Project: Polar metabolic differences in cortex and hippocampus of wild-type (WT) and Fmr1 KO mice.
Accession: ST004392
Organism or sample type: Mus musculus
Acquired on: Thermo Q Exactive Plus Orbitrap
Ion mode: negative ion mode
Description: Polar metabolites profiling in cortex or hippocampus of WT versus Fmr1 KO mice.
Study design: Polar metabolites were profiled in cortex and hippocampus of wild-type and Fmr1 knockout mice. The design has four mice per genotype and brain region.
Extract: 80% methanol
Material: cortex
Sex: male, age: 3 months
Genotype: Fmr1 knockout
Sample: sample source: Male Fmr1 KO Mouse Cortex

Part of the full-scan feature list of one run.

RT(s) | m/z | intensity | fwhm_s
496 | 407.202 | 5.8e4 | 9
496 | 299.117 | 4.0e4 | 8
496 | 669.340 | 3.6e4 | 7
496 | 538.271 | 3.6e4 | 7
497 | 145.054 | 3.4e5 | 11
497 | 139.983 | 3.4e5 | 7
497 | 378.105 | 1.4e5 | 11
497 | 132.056 | 1.2e5 | 8
497 | 275.089 | 1.0e5 | 12
497 | 187.108 | 9.8e4 | 14
497 | 145.044 | 7.5e4 | 6
497 | 73.568 | 5.6e4 | 10
497 | 174.076 | 5.2e4 | 7
497 | 185.154 | 5.0e4 | 7
497 | 153.091 | 4.5e4 | 6
497 | 121.051 | 4.5e4 | 7
497 | 228.999 | 4.2e4 | 3
497 | 282.029 | 3.5e4 | 6
497 | 316.115 | 3.0e4 | 11
498 | 257.078 | 2.5e5 | 10
498 | 385.147 | 3.7e4 | 12
498 | 429.171 | 3.7e4 | 9
498 | 386.147 | 3.1e4 | 6
499 | 302.100 | 3.5e5 | 21
499 | 121.040 | 3.0e5 | 111
499 | 337.090 | 2.3e5 | 8
499 | 126.030 | 1.3e5 | 11
499 | 145.004 | 1.2e5 | 14
499 | 232.065 | 1.2e5 | 10
499 | 82.028 | 1.2e5 | 17
499 | 277.059 | 1.1e5 | 10
499 | 185.081 | 1.0e5 | 187
499 | 336.106 | 5.4e4 | 9
499 | 314.088 | 5.4e4 | 7
499 | 227.002 | 4.9e4 | 6
499 | 139.050 | 4.6e4 | 6
499 | 233.066 | 3.5e4 | 7
499 | 220.146 | 3.1e4 | 7
499 | 346.123 | 7.0e4 | 5
499 | 345.996 | 6.0e4 | 6
